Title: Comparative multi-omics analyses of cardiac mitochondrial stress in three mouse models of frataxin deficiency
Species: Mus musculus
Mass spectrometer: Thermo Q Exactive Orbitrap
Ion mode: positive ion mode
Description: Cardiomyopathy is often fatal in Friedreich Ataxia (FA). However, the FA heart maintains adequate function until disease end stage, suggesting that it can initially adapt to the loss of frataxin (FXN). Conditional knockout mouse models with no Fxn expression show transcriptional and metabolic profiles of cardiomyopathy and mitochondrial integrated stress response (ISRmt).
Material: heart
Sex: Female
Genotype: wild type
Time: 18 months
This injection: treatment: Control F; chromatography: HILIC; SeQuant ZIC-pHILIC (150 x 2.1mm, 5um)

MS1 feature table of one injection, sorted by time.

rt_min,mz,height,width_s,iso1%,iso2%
9.17,192.123,9.6e4,12,-,-
9.17,120.081,8.5e4,36,-,-
9.17,395.410,8.2e4,16,-,-
9.17,368.030,8.0e4,7,-,-
9.17,159.157,7.7e4,41,-,-
9.17,185.092,7.3e4,13,-,-
9.17,201.123,6.9e4,42,-,-
9.19,171.113,4.5e5,44,-,-
9.19,203.223,2.9e5,33,-,-
9.19,157.061,1.8e5,12,-,-
9.19,260.124,1.4e5,7,-,-
9.19,244.111,1.3e5,11,-,-
9.19,122.048,1.2e5,13,-,-
9.19,190.107,1.2e5,39,-,-
9.19,185.165,1.1e5,45,-,-
9.19,335.164,1.1e5,6,-,-
9.19,160.097,1.0e5,22,-,-
9.19,235.154,1.0e5,45,-,-
9.19,119.060,1.0e5,15,-,-
9.19,80.049,8.0e4,39,-,-
9.19,82.048,7.9e4,35,-,-
9.19,145.097,7.5e4,36,-,-
9.19,112.112,6.5e4,7,-,-
9.19,220.118,6.2e4,39,-,-
9.21,195.031,5.0e5,33,-,-
9.21,178.107,3.0e5,20,-,-
9.21,204.098,2.1e5,16,-,-
9.21,144.982,2.0e5,42,-,-
9.21,174.128,1.7e5,52,-,-
9.21,439.146,1.6e5,11,-,-
9.21,263.055,1.2e5,13,-,-
9.21,259.013,1.2e5,17,-,-
9.21,120.056,1.0e5,37,-,-
9.21,158.081,1.0e5,40,-,-
9.21,154.050,9.0e4,39,-,-
9.21,157.134,8.8e4,45,-,-
9.21,536.165,8.4e4,15,-,-
9.21,279.093,8.0e4,39,-,-
9.21,89.071,7.8e4,52,-,-
9.21,150.091,7.0e4,35,-,-
